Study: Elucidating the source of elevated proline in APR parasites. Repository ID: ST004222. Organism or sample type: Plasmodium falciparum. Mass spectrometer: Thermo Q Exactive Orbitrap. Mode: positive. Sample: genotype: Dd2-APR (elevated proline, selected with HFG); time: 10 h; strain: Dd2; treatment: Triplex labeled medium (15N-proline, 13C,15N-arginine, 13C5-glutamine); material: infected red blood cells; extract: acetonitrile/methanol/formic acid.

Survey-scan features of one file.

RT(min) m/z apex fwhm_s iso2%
7.23 160.968 9.3e5 9 -
7.23 228.620 5.7e5 6 -
7.23 703.366 3.7e5 4 -
7.23 199.991 3.7e5 10 -
7.23 157.996 1.9e5 3 -
7.23 226.933 5.3e5 8 -
7.24 124.724 1.7e5 6 -
7.24 186.118 1.6e5 5 -
7.24 690.563 1.7e5 4 -
7.25 176.975 2.3e5 2 -
7.25 159.943 2.0e5 5 -
7.25 250.051 1.6e5 4 -
7.25 363.111 2.6e5 3 -
7.27 226.930 2.7e5 3 -
7.27 779.529 1.5e5 2 -
7.27 698.530 8.3e5 5 -
7.27 689.560 2.9e5 8 -
7.28 158.944 7.5e5 5 -
7.28 158.987 5.6e5 1 -
7.28 766.517 2.8e5 2 -
7.28 363.005 1.7e5 2 -
7.29 675.545 5.9e5 7 -
7.29 90.999 5.7e5 1 -
7.29 430.674 1.7e5 1 -
7.30 90.986 4.8e5 4 -
7.30 90.968 4.4e5 3 -
7.30 765.514 3.3e5 5 -
7.30 572.334 1.9e5 5 -
7.31 699.533 2.2e5 4 -
7.31 90.979 9.9e5 2 -
7.32 226.861 9.7e5 2 -
7.32 226.990 9.3e5 4 -
7.32 261.131 1.6e5 11 -
7.33 226.913 6.7e5 3 -
7.33 158.942 3.2e5 3 -
7.33 226.933 2.2e5 2 -
7.33 226.993 2.2e5 2 -
7.33 158.958 2.8e5 4 -
7.33 77.038 2.5e5 3 -
7.34 126.137 1.0e6 1 -
